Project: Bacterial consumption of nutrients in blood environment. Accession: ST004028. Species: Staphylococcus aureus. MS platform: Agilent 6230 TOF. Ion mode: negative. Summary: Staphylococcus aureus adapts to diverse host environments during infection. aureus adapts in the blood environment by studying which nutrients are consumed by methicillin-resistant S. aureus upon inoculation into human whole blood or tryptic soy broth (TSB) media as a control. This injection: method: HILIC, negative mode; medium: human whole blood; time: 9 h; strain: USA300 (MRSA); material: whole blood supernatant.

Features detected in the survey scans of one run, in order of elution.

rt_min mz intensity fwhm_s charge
19.51 90.135 1.5e4 8 -
19.51 318.931 8.0e3 62 -
19.51 195.939 6.8e3 16 -
19.51 63.986 6.6e3 9 -
19.51 205.962 6.4e3 10 -
19.51 336.918 6.0e3 6 -
19.52 470.868 8.6e3 74 -
19.52 1038.010 8.0e3 12 -
19.52 436.873 7.1e3 6 -
19.56 362.887 1.4e4 10 -
19.56 506.871 8.3e3 20 -
19.56 236.948 7.2e3 71 -
19.56 276.926 6.6e3 8 -
19.56 190.934 6.5e3 30 -
19.57 209.969 1.7e4 19 -
19.57 374.907 7.4e3 40 -
19.57 396.909 6.9e3 22 -
19.59 528.837 6.2e3 7 -
19.61 346.908 1.2e4 196 -
19.61 500.851 6.4e3 9 -
19.61 498.839 6.2e3 24 -
19.61 291.000 6.0e3 67 -
19.62 209.933 1.7e4 19 -
19.62 212.954 1.2e4 20 -
19.62 354.925 8.7e3 7 -
19.64 111.862 1.2e4 4 -
19.67 456.875 7.0e3 21 -
19.67 534.854 6.7e3 34 -
19.67 448.859 5.9e3 14 -
19.69 1022.586 9.1e3 8 -
19.69 460.865 7.3e3 11 -
19.69 335.932 6.6e3 17 -
19.69 422.862 6.2e3 38 -
19.69 508.851 5.8e3 13 -
19.71 116.955 6.6e3 10 -
19.72 444.884 8.3e3 52 -
19.72 462.848 7.5e3 30 -
19.72 195.936 5.8e3 8 -
19.74 354.922 9.1e3 15 -
19.74 474.877 7.1e3 13 -
19.74 206.960 6.6e3 16 -
19.74 528.845 6.3e3 22 -
19.74 268.967 6.0e3 21 -
19.76 209.956 1.9e4 7 -
19.77 362.883 1.7e4 72 -
19.77 284.949 6.6e3 10 -
19.79 90.133 1.5e4 9 -
19.79 446.877 6.7e3 69 -
19.79 500.850 6.2e3 21 -
19.81 155.007 2.9e4 15 -
19.81 438.881 1.1e4 205 -
19.82 352.915 9.2e3 47 -
19.84 90.139 1.5e4 13 -
19.84 212.959 1.2e4 10 -
19.84 489.883 6.9e3 16 -
19.84 76.959 5.8e3 193 -
19.86 360.883 7.6e3 8 -
19.86 468.863 6.0e3 20 -
19.87 484.872 6.4e3 4 -
19.87 276.926 6.2e3 7 -
19.89 346.911 1.1e4 11 -
19.92 362.934 9.9e3 8 -
19.92 444.888 8.6e3 11 -
19.92 216.021 8.1e3 45 -
19.92 257.950 6.4e3 14 -
19.94 522.834 7.3e3 14 -
19.94 63.983 6.9e3 17 -
19.94 236.946 6.6e3 10 -
19.96 196.945 1.2e4 17 -
19.96 424.889 7.0e3 56 -
19.96 484.865 6.9e3 6 -
19.97 335.929 6.6e3 33 -
19.99 111.863 1.3e4 43 -
19.99 1021.635 1.2e4 6 -
19.99 460.867 6.9e3 21 -
20.01 195.936 7.6e3 36 -
20.01 505.879 6.0e3 72 -
20.01 434.871 5.9e3 46 -
20.04 128.973 1.5e4 40 -
20.04 432.869 8.5e3 52 -
20.06 444.892 8.7e3 8 -
20.06 231.954 6.0e3 56 -
20.07 360.889 8.1e3 15 -
20.07 206.959 7.9e3 60 -
20.07 336.922 6.3e3 8 -
20.09 318.931 8.9e3 66 -
20.09 486.868 7.8e3 102 -
20.11 462.845 6.6e3 6 -
20.12 346.906 1.2e4 15 -
20.12 354.924 9.1e3 8 -
20.12 436.881 7.1e3 28 -
20.12 422.860 5.8e3 16 -
20.14 240.932 1.2e4 190 -
20.14 566.859 9.6e3 182 -
20.14 456.877 6.7e3 23 -
20.16 196.950 1.1e4 10 -
20.16 281.940 1.0e4 276 -
20.16 236.950 7.6e3 17 -
20.17 211.958 1.0e4 18 -
20.17 524.833 7.2e3 37 -
20.17 190.933 6.6e3 31 -
20.17 446.869 5.9e3 15 -
20.19 209.969 1.8e4 10 -
20.19 209.933 1.7e4 10 -
20.19 338.900 6.9e3 52 -
20.21 396.906 6.4e3 7 -
20.22 312.907 8.3e3 89 -
20.22 452.858 7.0e3 117 -
20.22 462.847 6.8e3 20 -
20.24 354.918 7.6e3 5 -
20.26 454.862 6.5e3 9 -
20.26 468.864 6.0e3 26 -
20.27 205.961 7.3e3 43 -
20.27 422.856 6.6e3 5 -
20.27 590.804 6.3e3 111 -
20.27 94.011 6.0e3 137 -
20.29 262.932 1.1e4 14 -
20.30 368.902 1.1e4 8 -
20.30 352.920 8.6e3 4 -
20.30 532.834 7.8e3 172 -
20.30 544.835 6.4e3 61 -
20.32 486.868 7.9e3 48 -
20.34 362.889 1.6e4 16 -
20.34 336.925 6.2e3 6 -
20.34 407.900 6.1e3 156 -
20.35 177.946 6.2e3 177 -
20.37 317.941 7.8e3 115 -
20.37 422.855 6.3e3 10 -
20.39 440.878 8.9e3 83 -
20.40 209.956 1.8e4 10 -
20.40 362.883 1.7e4 11 1
20.40 346.908 1.2e4 25 -
20.40 252.934 7.5e3 40 -
20.40 436.876 7.4e3 42 -
20.40 205.958 7.0e3 14 -
20.40 524.824 6.8e3 11 -
20.40 516.828 6.3e3 6 -
20.42 454.855 6.8e3 11 -
20.42 434.869 6.3e3 55 -
20.44 360.887 6.8e3 53 -
20.45 128.975 1.4e4 64 -
20.45 196.945 1.2e4 10 -
20.45 211.955 1.1e4 25 -
20.45 530.828 7.1e3 259 -
20.45 116.955 6.3e3 7 -
20.47 322.924 6.4e3 7 -
20.49 362.931 9.4e3 9 -
20.49 63.984 8.9e3 81 -
20.49 195.937 5.9e3 6 -
20.50 155.005 3.0e4 33 -
20.50 212.958 1.5e4 45 -
20.50 482.852 5.9e3 15 -
20.52 209.933 1.7e4 11 -
20.54 250.962 1.1e4 147 -
20.54 656.881 8.9e3 83 -
20.54 582.839 7.0e3 41 -
20.54 336.925 6.3e3 16 -
20.55 470.870 7.9e3 62 -
20.55 462.851 6.4e3 8 -
20.57 290.934 1.1e4 94 -
20.59 155.008 2.8e4 9 -
20.59 122.975 6.3e3 345 -
20.60 424.892 6.5e3 23 -
20.60 116.956 6.2e3 11 -
20.62 90.134 1.5e4 17 -
20.62 289.938 1.0e4 17 -
20.62 456.876 6.3e3 26 -
20.65 534.852 6.6e3 58 -
20.65 454.859 6.5e3 33 -
20.67 236.947 6.4e3 6 -
20.69 284.947 7.2e3 10 -
20.69 335.927 6.9e3 35 -
20.69 216.022 6.7e3 14 -
20.69 338.904 6.0e3 4 -
20.74 90.129 1.5e4 8 -
20.74 505.877 6.0e3 14 -
20.75 209.957 1.8e4 14 -
20.75 212.955 1.3e4 16 -
20.75 196.947 1.1e4 22 -
20.75 462.847 7.3e3 21 -
20.77 466.873 7.8e3 63 -
20.77 322.921 6.7e3 37 -
20.79 312.906 9.0e3 165 -
20.79 258.921 7.6e3 40 -
20.79 195.940 6.5e3 7 -
20.79 582.832 6.3e3 17 -
20.79 468.864 6.1e3 18 -
20.80 1021.587 1.3e4 5 -
20.80 175.966 6.8e3 12 -
20.80 528.841 6.7e3 38 -
20.80 448.862 6.0e3 29 -
20.82 90.133 1.5e4 9 -
20.82 440.881 8.8e3 15 -
20.82 506.867 8.5e3 83 -
20.84 474.879 7.2e3 42 -
20.87 211.959 1.1e4 27 -
20.87 252.934 6.3e3 23 -
20.89 289.941 8.8e3 42 -
20.90 440.874 9.4e3 12 -
20.90 306.925 9.1e3 222 -
